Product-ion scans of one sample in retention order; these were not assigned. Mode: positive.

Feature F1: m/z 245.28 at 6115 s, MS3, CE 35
80.9500 = 7, 107.2364 = 12, 121.2424 = 5, 131.2002 = 9, 132.9899 = 11,
136.8173 = 10, 147.1138 = 46, 149.0260 = 18, 161.0751 = 7, 163.1406 = 100,
173.3265 = 6, 175.2338 = 31, 187.0199 = 39, 189.3165 = 30, 203.2909 = 30,
217.1248 = 31, 218.4415 = 15, 230.7482 = 6

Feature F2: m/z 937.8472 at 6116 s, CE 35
373.3993 = 7, 428.9952 = 4, 602.2872 = 5, 625.4559 = 100, 642.6697 = 11,
643.2775 = 11, 666.1554 = 16, 841.6185 = 4, 851.6628 = 7, 860.7563 = 6

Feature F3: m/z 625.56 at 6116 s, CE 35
293.3021 = 8, 310.1805 = 9, 323.1997 = 4, 369.1301 = 16, 369.8560 = 8,
373.2996 = 52, 387.0078 = 6, 414.4820 = 11, 433.3277 = 9, 467.6664 = 6,
551.6634 = 100, 568.7941 = 30, 569.5388 = 6, 576.4479 = 12, 581.6401 = 7,
590.8544 = 11, 606.7025 = 12, 607.6126 = 11

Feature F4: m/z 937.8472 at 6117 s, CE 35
373.2550 = 8, 374.3015 = 7, 625.5385 = 68, 626.6104 = 100, 642.4390 = 5,
643.4258 = 21, 644.2034 = 10, 665.9921 = 5, 666.8763 = 5

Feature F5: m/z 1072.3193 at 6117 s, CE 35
475.8112 = 100, 511.5356 = 42, 705.8857 = 48, 735.3101 = 22, 739.5806 = 47,
759.5332 = 17, 875.6010 = 12, 896.5155 = 22, 1002.0564 = 52, 1037.7655 = 68

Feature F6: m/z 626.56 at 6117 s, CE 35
311.1519 = 8, 339.1797 = 6, 351.3228 = 20, 369.2251 = 66, 370.1197 = 17,
373.1685 = 10, 374.3033 = 23, 397.3070 = 7, 415.1264 = 6, 535.6379 = 6,
551.5876 = 100, 552.6840 = 77, 567.6490 = 10, 569.2626 = 52, 570.5115 = 11,
589.3371 = 7, 593.0845 = 6, 608.3881 = 9

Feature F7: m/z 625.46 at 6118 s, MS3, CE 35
373.3312 = 100, 391.2125 = 11

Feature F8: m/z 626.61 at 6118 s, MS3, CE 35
371.3870 = 11, 373.2864 = 100, 374.2949 = 73, 391.0366 = 29, 392.0201 = 45,
413.9913 = 5

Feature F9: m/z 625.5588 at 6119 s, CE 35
311.3235 = 12, 351.2299 = 18, 369.2542 = 38, 373.2856 = 51, 391.1857 = 13,
414.1507 = 8, 551.6087 = 100, 568.6539 = 8, 569.2617 = 35

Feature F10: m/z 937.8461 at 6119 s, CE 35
373.3079 = 6, 625.5523 = 100, 642.8290 = 29, 863.8491 = 10

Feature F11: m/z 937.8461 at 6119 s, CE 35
373.2946 = 7, 429.4308 = 7, 625.4995 = 100, 626.4929 = 93, 643.0522 = 12,
643.9598 = 14, 666.5958 = 9, 864.5759 = 18, 865.2452 = 4

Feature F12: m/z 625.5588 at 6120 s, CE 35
311.2872 = 16, 352.2399 = 8, 369.1972 = 40, 370.0646 = 23, 373.2568 = 11,
374.1591 = 8, 540.2739 = 6, 551.5881 = 100, 552.5604 = 62, 568.4857 = 10,
569.1309 = 34, 570.0588 = 19, 590.5294 = 5, 595.1260 = 6

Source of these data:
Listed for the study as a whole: food metagenome, blank sample
Mass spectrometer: LTQ-FT (Thermo Fisher Scientific)
This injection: organism: food metagenome; food: Liquid milk
Study: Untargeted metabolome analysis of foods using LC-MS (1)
